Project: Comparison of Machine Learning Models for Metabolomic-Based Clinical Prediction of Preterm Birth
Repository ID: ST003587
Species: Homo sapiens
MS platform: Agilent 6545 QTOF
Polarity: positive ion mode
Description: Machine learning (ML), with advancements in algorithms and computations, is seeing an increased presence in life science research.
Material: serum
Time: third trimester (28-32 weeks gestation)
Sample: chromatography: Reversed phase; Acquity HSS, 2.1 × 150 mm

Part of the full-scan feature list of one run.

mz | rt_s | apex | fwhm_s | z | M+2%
331.151 | 537 | 6.5e3 | 3 | 1 | -
241.177 | 537 | 6.5e3 | 4 | 1 | -
425.213 | 538 | 1.1e4 | 3 | 1 | -
415.210 | 540 | 1.4e4 | 3 | 1 | 3
432.237 | 540 | 9.5e3 | 3 | 1 | -
437.193 | 540 | 2.8e5 | 4 | 1 | 2
460.269 | 540 | 4.0e4 | 3 | 1 | 3
453.166 | 540 | 3.9e3 | 4 | 1 | 9
468.307 | 541 | 6.9e3 | 4 | 1 | -
391.208 | 543 | 2.8e4 | 4 | 1 | -
270.148 | 544 | 3.2e4 | 3 | 1 | 1
236.164 | 545 | 9.7e4 | 6 | 1 | -
519.348 | 548 | 3.7e3 | 10 | 1 | -
335.160 | 551 | 3.7e3 | 4 | 1 | -
517.171 | 552 | 1.6e4 | 3 | 1 | 2
337.234 | 553 | 5.4e4 | 4 | 1 | 1
467.260 | 553 | 1.8e4 | 3 | 1 | 2
311.218 | 556 | 6.0e3 | 4 | 1 | -
306.263 | 556 | 3.8e3 | 4 | 1 | -
249.182 | 557 | 2.6e4 | 4 | 1 | -
315.156 | 557 | 1.0e4 | 4 | 1 | -
335.182 | 558 | 7.3e4 | 4 | 1 | 1
494.323 | 561 | 1.2e4 | 4 | 1 | 4
335.161 | 563 | 3.7e3 | 4 | 1 | -
437.192 | 563 | 1.4e4 | 4 | 1 | 3
253.140 | 564 | 1.9e4 | 4 | 1 | -
303.156 | 566 | 8.0e3 | 5 | 1 | -
276.195 | 567 | 6.6e3 | 3 | 1 | -
279.646 | 573 | 5.0e3 | 5 | 2 | -
520.339 | 573 | 3.1e4 | 4 | 1 | 3
542.320 | 573 | 8.1e3 | 4 | 1 | -
544.338 | 576 | 4.5e3 | 4 | 1 | -
525.302 | 578 | 1.4e4 | 6 | 1 | 5
453.244 | 579 | 7.8e3 | 2 | 1 | -
478.291 | 579 | 7.9e3 | 3 | 1 | 4
363.177 | 579 | 4.6e3 | 4 | 1 | -
502.291 | 581 | 4.8e3 | 3 | 1 | -
334.198 | 582 | 3.4e3 | 2 | - | -
255.193 | 583 | 3.7e3 | 5 | 1 | -
520.340 | 584 | 3.3e5 | 4 | 1 | 3
542.322 | 584 | 2.9e5 | 4 | 1 | -
279.646 | 584 | 2.8e4 | 5 | 2 | -
568.337 | 584 | 3.8e3 | 4 | 1 | -
539.312 | 584 | 5.1e3 | 4 | 2 | -
104.106 | 584 | 5.3e3 | 5 | 1 | -
544.338 | 585 | 5.9e4 | 4 | 1 | 2
566.321 | 585 | 4.0e4 | 3 | 1 | -
299.218 | 585 | 8.9e3 | 4 | 1 | -
291.646 | 585 | 5.1e3 | 5 | 2 | -
453.244 | 585 | 3.5e3 | 4 | - | -
343.244 | 586 | 9.0e3 | 4 | 1 | -
431.296 | 586 | 4.8e3 | 4 | 1 | -
387.270 | 587 | 7.4e3 | 4 | 1 | -
241.177 | 587 | 3.5e4 | 4 | 1 | 1
279.194 | 590 | 3.6e3 | 4 | 1 | -
496.339 | 594 | 2.9e4 | 4 | 1 | 2
518.320 | 594 | 6.8e3 | 4 | 1 | -
267.647 | 595 | 4.7e3 | 5 | 2 | -
291.195 | 598 | 5.6e4 | 3 | 1 | 1
276.159 | 598 | 2.0e4 | 4 | 1 | -
325.200 | 598 | 9.1e3 | 3 | 1 | -
347.182 | 599 | 5.8e4 | 3 | 1 | 1
370.258 | 599 | 6.5e3 | 4 | 1 | -
454.292 | 602 | 2.7e4 | 4 | 1 | 2
476.273 | 602 | 5.6e3 | 4 | 1 | -
267.647 | 607 | 2.9e4 | 6 | 2 | -
515.312 | 607 | 6.5e3 | 4 | 2 | -
496.340 | 607 | 3.4e5 | 5 | 1 | 2
518.322 | 607 | 2.5e5 | 4 | 1 | 2
991.670 | 607 | 3.8e3 | 3 | 1 | 11
104.107 | 608 | 4.7e3 | 5 | - | -
546.354 | 609 | 1.2e4 | 5 | 1 | -
568.336 | 609 | 8.3e3 | 4 | 1 | 5
289.153 | 610 | 1.5e4 | 4 | 1 | -
267.171 | 610 | 4.5e3 | 4 | 1 | -
522.354 | 615 | 3.9e3 | 5 | 1 | -
287.197 | 617 | 4.1e3 | 3 | 1 | -
235.169 | 622 | 3.5e3 | 3 | 1 | -
331.187 | 622 | 4.2e3 | 4 | 1 | -
194.593 | 622 | 3.6e3 | 4 | 2 | -
309.205 | 623 | 1.3e4 | 4 | 1 | -
553.334 | 624 | 6.4e4 | 3 | 1 | 3
531.351 | 624 | 4.6e3 | 3 | 1 | -
269.208 | 626 | 2.8e4 | 4 | 1 | -
445.312 | 627 | 5.4e3 | 4 | 1 | -
313.234 | 627 | 1.8e4 | 4 | 1 | -
401.286 | 627 | 8.6e3 | 4 | 1 | -
280.654 | 627 | 6.7e3 | 5 | 2 | -
522.355 | 628 | 5.3e4 | 5 | 1 | 2
544.336 | 628 | 1.3e4 | 5 | 1 | 4
357.260 | 628 | 1.2e4 | 4 | 1 | -
481.277 | 630 | 7.3e4 | 3 | 1 | 2
221.117 | 630 | 1.3e4 | 4 | 1 | -
504.351 | 630 | 5.2e3 | 3 | 1 | 6
299.162 | 630 | 1.2e5 | 4 | 1 | 1
322.237 | 630 | 1.1e5 | 4 | 1 | 1
294.206 | 630 | 1.3e4 | 3 | 1 | -
90.507 | 636 | 7.6e3 | 216 | - | -
365.135 | 637 | 6.8e3 | 7 | 1 | -
277.179 | 639 | 4.5e3 | 4 | 1 | -
379.187 | 653 | 6.7e3 | 3 | 1 | -
291.228 | 654 | 4.1e3 | 5 | 1 | -
495.292 | 655 | 8.4e3 | 2 | 1 | 4
302.143 | 657 | 6.8e3 | 5 | 1 | -
324.216 | 657 | 5.2e3 | 5 | - | -
301.140 | 658 | 6.5e4 | 5 | - | -
149.023 | 658 | 4.2e3 | 5 | 1 | -
331.187 | 661 | 7.6e3 | 4 | 1 | -
379.187 | 661 | 8.0e3 | 5 | 1 | -
349.176 | 664 | 1.2e4 | 3 | 1 | 3
327.249 | 667 | 4.8e3 | 4 | 1 | -
283.223 | 667 | 4.3e3 | 5 | - | -
313.213 | 686 | 3.6e3 | 4 | 1 | -
309.202 | 707 | 7.8e3 | 3 | 1 | -
144.982 | 711 | 8.1e3 | 91 | - | -
335.151 | 715 | 3.3e3 | 3 | 1 | 30
146.980 | 717 | 3.6e3 | 91 | - | -
437.287 | 722 | 4.3e4 | 2 | 1 | 2
459.268 | 722 | 5.8e3 | 3 | 1 | -
460.362 | 722 | 5.4e3 | 3 | 1 | -
367.188 | 722 | 1.2e4 | 4 | 1 | 29
385.166 | 732 | 7.3e3 | 3 | 1 | 32
494.565 | 733 | 1.0e4 | 6 | 1 | 4
352.177 | 735 | 6.0e3 | 6 | 1 | 32
361.166 | 741 | 2.0e4 | 4 | 1 | 30
305.246 | 742 | 3.6e3 | 4 | 1 | -
184.986 | 745 | 5.3e3 | 7 | 1 | -
682.363 | 747 | 3.8e4 | 3 | 1 | 4
659.287 | 748 | 2.7e4 | 3 | 1 | 3
337.166 | 748 | 1.8e4 | 7 | 1 | 27
727.274 | 748 | 8.0e3 | 2 | 1 | 5
463.338 | 749 | 4.4e3 | 5 | 1 | -
489.353 | 749 | 3.5e3 | 5 | 1 | -
535.396 | 750 | 1.0e4 | 3 | 1 | 5
557.378 | 750 | 3.3e3 | 3 | 1 | -
522.596 | 750 | 2.3e4 | 8 | 1 | 4
509.380 | 750 | 1.2e4 | 3 | 1 | 4
531.362 | 750 | 4.1e3 | 3 | 1 | -
184.985 | 758 | 5.2e3 | 23 | - | -
363.182 | 764 | 4.6e3 | 3 | 1 | 35
550.628 | 771 | 1.9e4 | 10 | 1 | 4
514.445 | 773 | 3.3e3 | 4 | 1 | -
591.385 | 776 | 3.4e3 | 6 | 1 | -
561.412 | 777 | 5.1e4 | 3 | 1 | -
491.370 | 777 | 1.9e4 | 2 | 1 | 3
583.393 | 777 | 1.3e4 | 3 | 1 | -
513.352 | 777 | 8.4e3 | 2 | 1 | -
489.353 | 777 | 3.3e3 | 6 | 1 | -
537.411 | 777 | 5.6e3 | 3 | 1 | -
563.428 | 778 | 1.2e5 | 3 | 1 | 3
585.410 | 778 | 4.1e4 | 3 | 1 | 3
226.951 | 778 | 5.6e3 | 7 | - | -
607.391 | 778 | 5.4e3 | 3 | 1 | 6
90.976 | 780 | 3.8e3 | 7 | - | -
406.328 | 782 | 3.6e3 | 7 | - | -
395.219 | 783 | 3.6e3 | 10 | 1 | 34
513.351 | 786 | 7.6e3 | 5 | - | -
535.395 | 787 | 6.8e3 | 3 | 1 | 6
491.370 | 788 | 2.9e4 | 5 | 1 | 3
563.428 | 788 | 8.5e4 | 3 | 1 | 3
585.409 | 788 | 2.6e4 | 3 | 1 | 4
380.208 | 791 | 4.5e3 | 10 | - | -
409.235 | 809 | 5.2e3 | 4 | 1 | 34
146.980 | 819 | 3.7e3 | 53 | - | -
144.982 | 833 | 8.5e3 | 52 | - | -
184.986 | 835 | 1.3e4 | 34 | - | -
98.961 | 837 | 5.2e3 | 33 | - | -
143.959 | 838 | 5.3e3 | 35 | - | -
186.981 | 838 | 4.2e3 | 34 | - | -
617.475 | 844 | 4.3e4 | 3 | 1 | 6
519.401 | 844 | 3.8e4 | 3 | 1 | 3
639.456 | 844 | 1.1e4 | 3 | 1 | 7
541.383 | 844 | 7.2e3 | 3 | 1 | -
542.476 | 845 | 3.9e3 | 5 | 1 | -
424.253 | 846 | 3.4e3 | 8 | - | -
425.246 | 846 | 5.3e3 | 8 | - | -
423.250 | 847 | 2.0e4 | 8 | - | -
144.982 | 865 | 8.7e3 | 41 | 1 | 44
585.269 | 873 | 4.0e3 | 6 | 1 | -
338.341 | 880 | 6.0e3 | 5 | 1 | -
184.986 | 885 | 3.4e4 | 15 | - | -
98.961 | 885 | 1.7e4 | 13 | - | -
140.995 | 885 | 4.5e3 | 16 | - | -
243.884 | 885 | 7.3e3 | 13 | 1 | 36
100.956 | 885 | 5.2e3 | 13 | - | -
139.987 | 885 | 4.4e3 | 15 | - | -
90.507 | 885 | 2.6e4 | 8 | - | -
201.976 | 885 | 1.7e4 | 10 | - | -
143.959 | 885 | 1.4e4 | 14 | 1 | 36
69.994 | 885 | 1.1e4 | 7 | - | -
91.504 | 885 | 9.7e3 | 9 | - | -
203.971 | 885 | 5.8e3 | 10 | 1 | 10
114.956 | 885 | 4.9e3 | 11 | - | -
186.981 | 886 | 1.1e4 | 15 | 1 | 10
99.969 | 886 | 6.6e3 | 15 | - | -
284.910 | 886 | 5.1e3 | 13 | 1 | 37
70.991 | 886 | 4.5e3 | 7 | - | -
281.247 | 889 | 3.8e3 | 10 | - | -
619.489 | 895 | 3.9e3 | 10 | 1 | -
653.427 | 895 | 4.4e3 | 12 | 1 | 35
